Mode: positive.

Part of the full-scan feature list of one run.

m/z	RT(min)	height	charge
574.017	4.94	1.9e3	1
350.104	4.94	1.3e3	1
572.019	4.94	4.0e2	1
160.038	4.94	3.4e2	-
571.013	4.94	3.0e2	-
114.029	4.95	1.0e3	1
205.986	4.95	4.8e2	-
180.028	4.95	3.6e2	-
179.035	4.95	3.1e2	-
206.985	4.95	3.0e2	-
578.016	4.95	2.8e2	-
279.953	4.96	3.8e2	-
469.110	5.01	1.5e3	1
485.106	5.01	5.0e2	1
520.012	5.24	2.6e2	-
465.084	5.36	3.2e2	1
575.162	5.37	7.3e2	1
115.962	5.63	3.6e2	-
202.120	5.63	3.1e2	-
665.266	5.67	2.4e2	1
192.044	5.82	5.5e2	1
355.106	5.97	3.8e2	1
534.028	5.98	6.4e2	1
236.106	5.98	4.3e2	-
325.096	5.98	3.8e2	1
543.193	6.09	2.4e2	-
397.031	6.32	4.5e2	1
543.193	6.33	3.4e2	1
525.184	6.33	3.4e2	1
206.061	6.67	2.7e2	1
163.034	7.09	3.6e2	1
220.163	7.46	4.8e2	-
277.232	7.46	2.9e2	-
221.170	7.46	2.4e2	-
220.074	7.52	8.1e2	1
521.105	8.02	2.8e2	1
477.216	8.14	1.8e3	-
479.216	8.19	8.1e2	1
478.221	8.19	6.7e2	-
235.091	8.31	5.2e2	-
336.014	8.32	3.3e2	-
234.081	8.33	1.8e3	-
236.089	8.34	4.3e2	1
100.505	8.90	4.8e2	-
288.282	9.21	3.1e2	-
209.185	9.72	2.7e2	1
621.261	9.74	2.3e2	-
253.210	10.07	2.8e2	1
518.315	10.42	2.4e2	-
456.666	10.95	4.4e2	2
689.376	11.19	2.3e2	1
520.329	11.23	3.6e2	1
111.016	11.75	5.2e2	-
496.330	11.91	3.8e2	-
775.438	12.04	3.5e2	1
849.442	12.07	4.2e2	1
833.451	12.08	2.8e2	1
673.275	12.08	2.7e2	-
844.492	12.10	3.1e2	-
657.215	12.15	7.9e2	1
675.222	12.15	3.8e2	-
674.234	12.15	2.9e2	-
689.253	12.17	3.4e2	-
673.242	12.18	5.9e2	-
674.224	12.20	2.6e2	-
674.240	12.40	3.0e2	-
638.262	12.41	2.6e2	-
674.238	12.53	2.3e2	-
847.457	12.57	2.4e2	-
149.020	12.68	2.4e2	1
817.460	12.79	4.6e2	1
812.494	12.80	2.5e2	-
741.444	12.81	4.7e2	1
499.331	12.81	4.3e2	-
872.521	12.82	2.7e2	-
743.454	12.82	2.5e2	1
833.450	12.83	1.3e3	1
759.453	12.83	6.7e2	1
775.448	12.83	5.6e2	-
677.378	12.83	4.8e2	1
856.527	12.83	3.7e2	-
529.342	12.83	3.4e2	-
659.370	12.83	3.3e2	1
661.383	12.83	3.1e2	-
843.497	12.83	2.5e2	-
581.406	12.83	2.4e2	1
849.423	12.84	5.9e2	1
613.400	12.84	5.2e2	1
517.341	12.84	3.3e2	1
877.467	12.84	2.5e2	-
828.496	12.85	1.6e3	-
830.478	12.85	4.2e2	-
829.487	12.85	1.0e3	-
543.356	12.90	2.3e2	1
826.490	12.91	2.5e2	-
815.441	13.00	5.7e2	1
597.403	13.01	5.9e2	-
810.486	13.01	2.7e2	1
824.495	13.02	2.5e2	-
579.390	13.06	2.4e2	-
598.407	13.10	2.6e2	-
595.388	13.11	3.3e2	1
842.513	13.12	7.9e2	1
757.439	13.12	5.8e2	1
533.337	13.12	2.8e2	1
776.451	13.12	2.8e2	-
847.467	13.12	1.0e3	1
515.326	13.12	6.3e2	1
849.435	13.12	4.8e2	1
831.451	13.12	4.4e2	1
659.366	13.12	3.2e2	-
629.427	13.13	3.3e2	1
547.352	13.13	2.9e2	1
789.453	13.13	2.4e2	-
863.438	13.13	2.4e2	1
789.466	13.14	2.4e2	1
637.255	13.23	2.5e2	-
639.269	13.25	8.0e2	1
638.261	13.25	2.5e2	-
671.263	13.26	2.4e2	-
655.265	13.27	6.4e2	-
656.270	13.30	3.4e2	-
432.192	13.32	2.5e2	-
673.274	13.37	3.5e2	-
689.272	13.42	2.8e2	-
658.283	13.42	2.5e2	-
627.421	13.43	4.5e2	-
613.401	13.44	3.4e2	1
448.204	13.45	3.6e2	2
657.279	13.49	5.6e2	-
471.197	13.49	2.5e2	2
470.198	13.50	4.2e2	2
559.387	13.50	3.5e2	-
541.377	13.50	4.9e2	1
795.370	13.55	2.8e2	-
715.390	13.56	9.2e2	1
469.269	13.56	4.2e2	-
731.365	13.56	2.4e2	1
531.357	13.56	9.2e2	1
375.159	13.56	4.0e2	-
710.435	13.56	2.5e2	1
376.157	13.56	2.3e2	2
693.409	13.57	3.5e2	1
675.397	13.57	2.6e2	1
513.344	13.58	1.8e3	1
724.443	13.58	2.6e2	1
607.245	13.59	5.2e2	1
861.480	13.61	1.5e3	1
877.453	13.61	3.7e2	-
845.490	13.61	3.0e2	1
786.443	13.61	2.5e2	-
856.527	13.61	1.2e3	-
803.477	13.61	2.9e2	1
858.518	13.61	2.9e2	-
870.543	13.61	2.8e2	-
705.406	13.61	2.6e2	1
645.423	13.62	4.1e2	-
769.474	13.62	2.7e2	1
527.363	13.62	2.3e2	1
787.476	13.63	4.1e2	-
857.525	13.64	6.7e2	-
884.554	13.65	3.4e2	-
738.465	13.75	2.7e2	-
785.456	13.79	3.7e2	-
543.358	13.80	3.3e2	1
843.472	13.81	3.9e2	1
625.434	13.81	3.7e2	1
671.282	13.96	2.9e2	1
844.461	13.99	2.5e2	1
623.391	14.00	3.3e2	-
833.425	14.00	2.6e2	-
859.483	14.00	2.4e2	1
601.413	14.00	2.4e2	-
870.543	14.01	4.4e2	-
875.497	14.04	7.1e2	1
871.545	14.05	2.3e2	-
840.531	14.08	4.0e2	1
817.454	14.09	1.5e3	1
812.502	14.09	1.3e3	1
461.315	14.09	5.9e2	1
826.513	14.09	3.9e2	1
759.445	14.09	3.2e2	-
777.465	14.09	3.1e2	-
605.357	14.10	5.5e2	1
623.373	14.10	4.1e2	1
803.465	14.10	2.3e2	-
761.468	14.10	4.3e2	1
759.454	14.10	3.2e2	-
824.532	14.11	3.4e2	-
810.517	14.11	2.7e2	-
778.521	14.15	9.7e2	1
633.402	14.15	7.5e2	-
581.404	14.16	8.4e2	1
615.403	14.16	7.6e2	-
627.448	14.16	3.8e2	1
1007.536	14.16	3.1e2	-
599.407	14.16	2.0e3	-
616.403	14.16	6.4e2	-
743.458	14.16	4.8e2	1
598.397	14.16	2.4e2	-
600.403	14.17	4.2e3	1
634.406	14.18	3.4e2	-
1002.583	14.18	2.4e2	1
617.408	14.19	7.6e2	1
501.346	14.19	7.0e2	1
645.392	14.19	3.6e2	1
801.463	14.20	1.2e3	1
383.248	14.20	2.5e2	1
796.506	14.21	6.8e2	1
529.375	14.21	2.6e2	1
418.193	14.21	2.3e2	2
663.399	14.22	3.3e2	-
803.470	14.22	2.3e2	1
815.439	14.23	2.8e2	2
819.460	14.23	2.7e2	-
833.428	14.25	4.2e2	1
824.520	14.26	2.8e2	-
487.331	14.27	5.8e2	1
582.404	14.27	2.4e2	-
884.557	14.28	2.3e2	-
655.263	14.36	1.3e3	1
889.512	14.37	3.6e2	1
515.359	14.38	3.6e2	1
653.250	14.42	5.1e2	1
717.407	14.43	2.6e2	-
637.254	14.52	3.3e2	1
597.402	14.53	7.2e2	1
799.446	14.54	7.6e2	-
815.428	14.54	2.4e2	-
262.221	14.68	2.4e3	-
738.466	14.68	3.0e2	1
721.432	14.68	2.6e2	-
743.421	14.69	1.3e3	1
541.376	14.69	1.3e3	1
766.494	14.69	2.5e2	1
721.438	14.70	2.4e2	-
264.257	14.71	4.5e2	-
221.170	14.71	3.9e2	-
559.386	14.71	7.8e2	1
263.076	14.71	3.6e2	-
779.511	14.71	2.5e2	-
822.514	14.71	2.5e2	1
263.246	14.72	2.1e3	-
262.711	14.72	1.2e3	-
262.945	14.72	5.1e2	-
263.623	14.72	4.4e2	-
261.238	14.72	3.9e2	-
263.410	14.72	3.7e2	-
264.074	14.72	3.2e2	3
277.236	14.72	2.8e2	-
262.627	14.73	1.5e3	-
263.733	14.73	6.8e2	-
220.161	14.74	8.9e2	-
759.414	14.75	3.5e2	1
799.445	14.76	9.4e2	1
794.490	14.76	3.8e2	-
815.448	14.77	2.6e2	-
814.511	14.78	2.4e2	-
819.466	14.81	3.3e2	-
283.276	14.85	3.8e2	-
282.269	14.86	1.3e3	-
783.452	14.89	8.7e2	1
779.517	14.90	2.6e2	1
819.450	14.91	2.8e2	-
845.486	14.92	6.2e2	1
803.476	14.92	3.6e2	1
829.495	14.92	3.5e2	1
609.258	14.93	4.5e2	1
583.416	14.93	2.5e2	-
504.229	14.94	2.9e2	2
991.540	14.95	2.2e3	1
986.588	14.95	1.6e3	1
771.490	14.95	7.0e2	1
627.454	14.95	6.4e2	1
1007.518	14.95	5.1e2	1
673.422	14.95	3.3e2	1
933.540	14.95	3.1e2	1
789.497	14.95	2.5e2	-
951.549	14.95	2.4e2	1
986.585	14.96	1.5e3	1
529.377	14.96	1.0e3	1
643.248	14.96	2.6e2	1
639.268	14.97	3.3e2	1
1589.818	14.98	2.7e2	1
621.203	14.98	1.3e4	-
669.245	14.99	1.4e3	-
636.249	14.99	5.7e2	-
1257.506	14.99	5.7e2	-
638.262	14.99	5.1e2	-
627.463	14.99	4.4e2	-
703.251	14.99	4.1e2	1
672.266	14.99	4.0e2	-
685.247	14.99	2.6e2	1
653.250	15.00	1.5e3	1
620.990	15.00	6.1e2	-
609.263	15.00	3.3e2	-
689.270	15.00	3.2e2	1
1241.487	15.01	1.5e4	-
1242.507	15.01	1.4e4	1
655.265	15.01	1.0e3	1
637.256	15.02	1.4e3	-
670.251	15.02	6.6e2	-
541.379	15.02	3.3e2	1
622.519	15.02	2.6e2	-
789.474	15.02	2.6e2	-
626.061	15.02	2.4e2	-
621.840	15.03	1.0e4	-
501.344	15.03	2.3e3	1
599.416	15.03	1.6e3	-
581.408	15.03	1.5e3	1
824.536	15.03	1.2e3	1
671.260	15.03	1.1e3	-
687.256	15.03	9.4e2	1
761.469	15.03	7.4e2	1
645.392	15.03	5.5e2	1
1258.511	15.03	4.6e2	1
663.402	15.03	4.3e2	1
1240.508	15.03	3.5e2	-
694.279	15.03	3.0e2	1
880.553	15.03	2.9e2	1
622.230	15.04	1.4e4	-
622.840	15.04	9.4e3	1
623.264	15.04	8.7e3	-
624.053	15.04	6.3e3	2
623.545	15.04	4.6e3	-
620.248	15.04	3.7e3	-
624.256	15.04	2.7e3	1
743.459	15.04	1.7e3	1
624.766	15.04	1.1e3	1
619.246	15.04	3.0e2	-
531.364	15.04	2.7e2	-
1399.733	15.04	6.9e2	1
513.347	15.04	4.9e2	1
620.672	15.04	4.3e2	-
879.542	15.04	3.2e2	-
307.220	15.04	2.6e2	1
652.246	15.04	2.5e2	-
621.979	15.06	8.7e3	-
600.418	15.07	7.9e2	-
635.243	15.07	4.6e2	-
725.449	15.07	3.3e2	-
796.505	15.09	2.6e3	1
810.517	15.09	1.1e3	1
817.436	15.09	7.8e2	1
801.457	15.09	3.3e3	1
597.403	15.11	3.0e2	1
611.453	15.12	1.6e3	1
616.410	15.12	2.3e2	-
799.448	15.13	1.2e3	1
794.508	15.13	1.1e3	1
975.546	15.13	9.0e2	1
773.502	15.13	4.5e2	1
615.409	15.13	3.4e2	-
822.518	15.13	2.8e2	-
863.539	15.13	2.3e2	1
583.418	15.14	5.2e3	1
745.472	15.14	2.2e3	1
727.464	15.14	7.5e2	1
808.535	15.14	7.2e2	1
815.440	15.14	2.9e2	-
755.489	15.14	2.6e2	-
785.465	15.15	3.6e3	1
780.514	15.15	7.2e2	1
792.472	15.15	3.2e2	-
401.193	15.15	2.8e2	2
759.420	15.15	2.8e2	1
769.490	15.15	2.5e2	-
691.433	15.15	2.5e2	-
793.463	15.15	2.4e2	-
687.281	15.16	4.0e2	1
845.482	15.17	1.2e3	1
852.555	15.17	2.6e2	1
829.492	15.18	1.7e3	1
852.564	15.18	2.5e2	1
840.531	15.19	7.8e2	1
624.273	15.20	5.3e2	-
989.527	15.20	2.7e2	-
627.451	15.20	5.8e2	1
668.271	15.20	3.0e2	-
669.277	15.21	2.3e3	1
609.440	15.21	1.3e3	1
973.533	15.21	1.3e3	1
702.459	15.21	3.0e2	1
883.485	15.21	2.9e2	1
968.578	15.22	3.6e2	1
589.230	15.23	3.4e3	1
862.528	15.24	4.0e2	-
783.452	15.25	4.9e3	1
761.471	15.25	1.7e3	1
778.505	15.25	1.6e3	1
799.434	15.25	1.1e3	1
806.529	15.25	8.2e2	1
792.508	15.25	6.4e2	1
591.244	15.25	5.2e2	-
789.466	15.25	4.4e2	-
645.393	15.25	3.6e2	1
822.514	15.25	2.6e2	-
581.404	15.26	4.8e3	1
599.419	15.26	2.1e3	1
743.461	15.26	8.1e2	1
